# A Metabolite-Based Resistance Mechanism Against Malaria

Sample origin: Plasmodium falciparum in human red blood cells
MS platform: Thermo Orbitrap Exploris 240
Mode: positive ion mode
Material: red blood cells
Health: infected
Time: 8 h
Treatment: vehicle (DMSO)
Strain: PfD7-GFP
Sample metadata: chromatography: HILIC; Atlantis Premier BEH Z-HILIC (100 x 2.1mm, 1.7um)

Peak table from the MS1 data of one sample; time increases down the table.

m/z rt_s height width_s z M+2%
74.0784 429 3.9e5 10 - -
64.0156 429 1.9e5 45 - -
731.2386 429 1.6e5 10 1 15
294.1543 429 1.1e5 20 - -
116.0656 429 9.6e4 4 - -
116.0749 429 8.5e4 6 - -
176.0081 429 8.4e4 10 - -
260.9927 429 7.0e4 10 - -
138.0523 429 5.9e4 7 - -
120.0838 430 2.6e5 9 - -
160.0342 430 1.7e5 9 - -
283.1319 430 7.8e4 10 - -
278.1164 430 6.8e4 11 - -
601.3180 430 1.3e5 6 1 -
186.9435 430 1.2e5 9 - -
166.0860 431 1.1e5 13 - -
139.1227 432 2.1e5 72 - -
189.1231 432 1.4e5 6 - -
130.1588 435 2.5e5 20 - -
374.3008 435 6.2e4 16 - -
284.2063 437 8.5e4 30 - -
146.1174 438 4.4e5 7 1 -
115.1228 438 2.6e5 22 - -
117.1384 438 6.2e4 31 - -
79.0210 439 2.1e5 70 - -
193.0080 439 7.0e4 14 - -
72.0807 440 2.5e5 11 - -
240.1802 440 9.3e4 18 - -
162.1167 440 8.7e4 9 - -
162.1074 440 7.0e4 5 - -
217.1043 440 6.5e4 19 - -
184.0942 441 1.2e5 8 - -
194.1176 442 3.1e5 6 - -
114.0912 442 9.3e4 33 - -
162.1176 442 7.0e4 6 - -
241.1477 442 6.1e4 6 - -
184.9853 443 3.1e5 20 - -
219.0973 443 1.8e5 5 - -
194.1172 444 3.7e5 22 - -
75.0996 444 3.0e5 14 - -
115.1228 444 2.6e5 9 - -
215.1387 445 2.3e5 6 1 -
184.1805 445 1.2e5 30 - -
139.1228 446 2.1e5 18 - -
102.1275 446 1.3e5 45 1 -
100.1119 446 1.1e5 90 - -
143.1541 446 7.3e4 30 - -
113.1071 447 3.4e5 90 - -
305.1478 447 1.9e5 4 - -
122.9241 448 2.9e5 4 - -
182.1649 448 8.8e4 22 - -
264.8441 448 8.8e4 3 - -
258.8989 448 7.7e4 4 - -
368.2192 449 1.3e5 9 - -
189.0521 449 9.8e4 9 - -
103.0388 450 2.1e5 5 - -
115.1228 450 2.0e5 5 - -
230.1515 450 1.3e5 6 - -
532.7017 450 6.2e4 6 - -
233.0783 451 3.2e5 8 1 6
167.1540 451 1.1e5 130 - -
202.1435 451 1.0e5 8 - -
694.6789 451 9.2e4 6 - -
190.1435 451 8.2e4 8 - -
321.1305 452 1.2e5 14 1 -
74.0972 452 1.1e5 6 - -
347.1826 452 6.0e4 13 - -
165.0544 453 1.6e5 10 - -
136.0755 453 7.0e4 6 - -
509.8761 453 6.6e4 14 - -
593.8374 453 6.3e4 8 - -
257.9926 455 5.2e5 13 1 -
188.1010 455 3.9e5 13 - -
264.0127 455 1.2e5 13 - -
341.9538 455 8.9e4 14 - -
60.3037 455 7.9e4 5 - -
530.2811 456 2.9e5 8 1 -
222.9402 456 2.7e5 5 - -
260.8961 456 1.4e5 6 - -
344.8572 456 1.2e5 5 - -
428.8185 456 6.0e4 6 - -
568.2368 457 1.1e5 7 1 -
880.0758 458 6.4e4 15 - -
300.0839 459 1.7e5 4 - -
259.9907 459 8.6e4 12 - -
338.0395 459 7.7e4 5 - -
290.8637 459 6.1e4 10 - -
192.1227 460 4.7e5 5 1 -
122.9217 460 2.4e5 9 - -
230.0785 460 1.7e5 7 - -
425.9150 460 1.3e5 13 - -
294.8488 461 1.2e5 10 - -
878.5749 462 4.8e5 13 1 89
112.8955 462 1.7e5 31 - -
190.9116 462 1.0e5 38 - -
144.1017 462 9.6e4 5 - -
292.8341 462 8.5e4 10 - -
261.1442 463 3.9e5 5 1 -
630.6875 463 3.9e5 11 1 17
86.0598 463 3.3e5 5 - -
